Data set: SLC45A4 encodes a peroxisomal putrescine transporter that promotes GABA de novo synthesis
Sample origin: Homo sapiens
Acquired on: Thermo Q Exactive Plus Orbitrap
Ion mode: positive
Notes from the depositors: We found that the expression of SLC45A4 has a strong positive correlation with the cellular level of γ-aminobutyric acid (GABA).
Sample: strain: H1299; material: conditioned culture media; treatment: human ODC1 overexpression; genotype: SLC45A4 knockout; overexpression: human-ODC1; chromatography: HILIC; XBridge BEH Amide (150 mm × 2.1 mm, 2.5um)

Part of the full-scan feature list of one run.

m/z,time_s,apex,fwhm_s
741.480,79,3.0e5,4
763.493,79,2.3e5,4
785.506,80,1.9e5,4
290.269,80,5.3e4,2
821.535,80,4.9e4,2
242.100,80,4.6e4,6
807.519,80,1.4e5,4
273.167,80,1.2e5,11
829.532,80,1.0e5,4
358.228,80,9.2e4,10
527.662,80,8.3e4,5
369.224,80,7.0e4,15
437.291,80,6.8e4,4
636.418,80,5.6e4,3
459.304,80,5.6e4,3
395.239,80,5.5e4,7
588.386,80,5.3e4,4
738.448,80,1.5e5,5
522.356,80,1.4e5,4
542.337,80,7.0e4,4
415.278,80,6.2e4,4
592.391,80,6.0e4,6
205.994,80,5.5e4,44
544.339,80,4.8e4,2
272.259,80,4.7e4,2
200.201,80,4.5e4,5
496.340,81,3.2e5,4
524.372,81,2.1e5,4
716.937,81,1.4e5,5
760.461,81,8.0e4,4
782.475,81,5.4e4,3
851.544,81,5.2e4,3
694.422,81,2.8e5,6
628.885,81,2.7e5,7
606.872,81,2.5e5,7
230.248,81,1.1e5,7
512.986,81,6.5e4,3
328.212,81,5.0e4,7
205.147,81,6.2e4,10
673.412,82,9.4e4,6
186.222,82,7.8e4,11
548.365,82,5.6e4,5
460.312,82,5.5e4,4
227.187,82,5.3e4,4
716.436,82,1.9e5,5
694.924,82,1.7e5,5
541.334,82,7.1e4,6
498.310,82,6.0e4,3
298.186,82,5.9e4,29
252.171,82,5.4e4,21
472.276,82,4.7e4,3
240.028,83,2.0e5,104
241.061,83,5.3e4,6
219.110,83,1.6e5,19
202.056,84,5.6e4,15
540.833,84,1.6e5,8
128.954,84,1.1e5,18
183.025,84,7.2e4,17
206.028,84,1.7e5,16
473.301,84,8.0e4,8
282.155,84,5.6e4,34
119.090,85,3.2e5,21
496.304,85,2.1e5,9
297.991,85,1.0e5,11
112.113,85,7.2e4,20
495.314,85,7.0e4,8
218.023,85,5.7e4,17
121.040,85,4.9e4,4
540.331,85,2.8e5,9
133.983,85,2.0e5,20
250.995,85,1.3e5,13
452.278,85,1.0e5,9
129.139,85,8.4e4,12
150.179,85,7.1e4,13
185.021,85,2.2e5,18
372.223,85,1.4e5,21
139.018,85,1.2e5,20
210.019,85,1.2e5,20
224.128,85,9.1e4,20
151.197,85,8.9e4,9
430.265,85,8.7e4,13
421.260,85,8.6e4,12
345.232,85,8.1e4,19
253.176,85,6.7e4,13
241.973,85,6.4e4,22
183.010,85,6.3e4,28
204.016,85,5.7e4,10
97.992,85,5.1e4,12
235.018,85,5.0e4,9
158.118,85,4.6e4,18
199.039,86,3.1e5,20
518.318,86,2.6e5,9
201.026,86,1.4e5,15
247.004,86,1.1e5,10
339.018,86,9.8e4,12
652.412,86,9.4e4,8
496.806,86,9.0e4,10
377.234,86,8.4e4,8
182.026,86,8.3e4,17
474.793,86,6.6e4,10
177.143,86,5.9e4,16
465.286,86,5.9e4,7
332.991,86,5.5e4,5
481.281,86,5.3e4,4
158.013,86,1.3e5,18
429.275,86,7.8e4,10
309.218,86,7.2e4,28
173.129,86,6.8e4,26
214.998,86,6.0e4,20
208.075,86,6.0e4,19
291.972,86,5.5e4,9
245.043,86,4.6e4,11
262.982,86,2.2e5,14
183.062,86,2.0e5,14
358.207,86,1.8e5,20
402.234,86,1.2e5,20
692.407,86,7.4e4,12
407.262,86,6.8e4,11
322.213,86,6.5e4,25
323.197,86,5.2e4,19
613.360,86,5.0e4,8
163.001,86,4.9e4,3
265.177,87,2.7e5,22
474.291,87,1.6e5,11
261.131,87,1.6e5,19
260.044,87,1.6e5,12
564.360,87,1.5e5,13
124.024,87,1.4e5,18
416.249,87,1.1e5,18
154.005,87,1.0e5,19
648.380,87,9.3e4,11
98.976,87,8.1e4,16
451.289,87,8.0e4,9
178.994,87,6.8e4,15
234.170,87,6.6e4,20
443.273,87,6.6e4,11
279.920,87,5.8e4,14
226.144,87,5.6e4,24
318.264,87,5.5e4,17
696.439,87,5.2e4,6
736.433,87,5.1e4,7
256.024,87,1.1e5,21
319.137,87,1.0e5,13
270.040,87,8.0e4,13
186.996,87,7.1e4,15
186.043,87,6.2e4,14
289.126,87,6.1e4,19
152.071,87,5.3e4,22
490.286,87,5.1e4,12
591.346,87,5.1e4,14
119.086,87,5.0e4,3
215.978,87,4.7e4,5
194.041,87,9.3e4,19
323.040,87,7.1e4,10
226.165,87,4.4e4,19
314.181,88,2.1e5,23
158.996,88,6.3e4,16
254.124,88,5.3e4,34
188.128,88,4.6e4,5
192.123,88,4.6e4,2
275.110,88,1.8e5,21
245.100,88,1.2e5,22
305.157,88,6.9e4,17
270.155,88,1.8e5,24
218.034,88,1.5e5,18
134.118,88,6.0e4,20
235.118,88,5.6e4,27
230.140,88,4.9e4,28
218.108,89,6.2e4,17
205.144,89,5.0e4,29
224.980,89,4.5e4,19
157.170,89,1.2e5,20
608.386,89,1.1e5,11
389.258,89,6.2e4,18
520.334,89,1.7e5,15
229.013,89,8.8e4,14
446.260,89,7.6e4,19
312.166,89,6.1e4,49
117.030,89,5.6e4,19
525.307,89,5.4e4,11
476.307,90,2.2e5,17
604.354,90,1.0e5,14
560.328,90,8.2e4,18
516.302,90,6.8e4,21
668.822,90,6.2e4,3
232.014,90,6.1e4,4
610.931,90,6.0e4,2
161.165,90,5.1e4,13
540.891,90,5.0e4,2
183.052,90,4.7e4,17
94.066,90,4.5e4,25
432.281,90,2.5e5,22
280.954,90,2.0e5,19
180.102,90,1.2e5,23
253.128,90,7.3e4,22
682.488,90,6.6e4,16
569.333,90,5.1e4,3
169.127,90,5.0e4,30
155.118,90,4.5e4,9
127.123,91,7.8e4,26
